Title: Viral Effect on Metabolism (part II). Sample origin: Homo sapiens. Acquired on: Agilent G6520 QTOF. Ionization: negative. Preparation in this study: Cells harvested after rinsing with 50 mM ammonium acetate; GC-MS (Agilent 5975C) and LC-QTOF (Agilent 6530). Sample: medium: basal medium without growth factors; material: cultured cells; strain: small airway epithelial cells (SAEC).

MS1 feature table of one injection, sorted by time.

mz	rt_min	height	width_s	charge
194.983	11.77	9.7e2	18	-
371.182	11.78	1.3e3	6	-
449.286	11.78	1.3e3	20	-
366.845	11.78	1.1e3	6	-
209.069	11.80	1.6e3	126	-
269.036	11.80	1.0e3	11	-
358.170	11.82	1.5e3	45	-
591.331	11.82	1.2e3	53	-
283.065	11.82	1.1e3	26	-
417.267	11.82	1.1e3	31	-
487.279	11.83	2.1e3	9	-
291.095	11.83	1.5e3	6	-
494.959	11.83	1.3e3	33	-
304.168	11.83	1.0e3	14	-
373.000	11.85	2.4e3	39	-
307.027	11.85	1.9e3	47	-
310.925	11.85	1.4e3	11	-
597.405	11.85	1.1e3	46	-
192.065	11.85	1.1e3	16	-
450.919	11.85	1.1e3	23	-
202.054	11.87	1.8e3	63	-
426.958	11.87	1.3e3	16	-
344.959	11.88	2.7e3	19	-
201.062	11.88	1.3e3	38	-
310.877	11.90	3.4e3	95	-
302.947	11.90	1.9e3	66	-
274.053	11.90	1.7e3	52	-
296.942	11.90	1.2e3	18	-
371.181	11.90	1.0e3	14	-
178.982	11.90	1.0e3	42	-
345.084	11.92	1.3e3	12	-
463.284	11.93	1.5e3	25	-
475.298	11.93	1.0e3	15	-
254.959	11.95	2.2e3	48	-
302.944	11.95	2.1e3	13	-
253.075	11.95	1.4e3	46	-
206.913	11.95	1.0e3	25	-
417.272	11.95	1.0e3	17	-
286.914	11.97	2.3e3	66	-
368.916	11.97	1.6e3	23	-
246.900	11.97	1.2e3	23	-
211.065	11.97	1.1e3	40	-
279.041	11.97	9.7e2	34	-
388.973	11.98	1.0e3	44	-
243.075	12.00	2.7e3	46	-
249.035	12.00	2.5e3	14	-
432.817	12.02	1.2e3	17	-
609.353	12.02	1.2e3	83	-
384.951	12.03	1.3e3	32	-
253.218	12.07	1.9e3	6	-
267.036	12.07	1.6e3	29	-
435.282	12.07	1.4e3	45	-
119.136	12.07	1.3e3	205	-
196.986	12.07	1.1e3	12	-
325.190	12.07	1.1e3	27	-
908.053	12.07	1.0e3	112	-
127.001	12.08	1.4e3	40	-
217.001	12.08	1.1e3	25	-
448.265	12.08	1.1e3	47	-
418.247	12.08	1.0e3	12	-
194.940	12.10	2.6e3	35	-
326.903	12.10	1.2e3	25	-
210.915	12.10	1.1e3	19	-
428.964	12.10	1.0e3	11	-
382.817	12.12	1.3e3	19	-
463.293	12.12	1.1e3	12	-
352.939	12.13	1.0e3	34	-
248.046	12.13	9.8e2	42	-
180.953	12.15	2.0e3	127	-
235.181	12.15	1.8e3	136	-
318.920	12.15	1.5e3	55	-
368.916	12.15	1.3e3	28	-
473.280	12.15	1.3e3	46	-
320.996	12.15	1.2e3	16	-
225.083	12.15	9.7e2	22	-
220.942	12.17	2.7e3	60	-
360.983	12.17	1.2e3	12	-
326.897	12.17	1.1e3	11	-
278.927	12.20	1.9e3	46	-
304.169	12.20	1.1e3	32	-
267.093	12.22	1.2e3	15	-
476.331	12.22	1.2e3	9	-
394.975	12.22	1.1e3	67	-
292.914	12.22	1.1e3	13	-
289.073	12.23	1.7e3	50	-
173.957	12.23	1.3e3	93	-
217.003	12.23	1.2e3	18	-
360.930	12.25	1.7e3	42	-
156.951	12.25	1.4e3	18	-
514.300	12.25	1.3e3	14	-
302.887	12.25	1.3e3	52	-
238.903	12.27	1.3e3	33	-
262.872	12.27	1.2e3	16	-
273.024	12.27	1.2e3	21	-
531.287	12.27	1.1e3	13	-
339.036	12.27	1.0e3	26	-
181.002	12.28	3.2e3	38	-
192.957	12.28	2.5e3	45	-
254.957	12.28	2.2e3	33	-
255.024	12.28	1.1e3	9	-
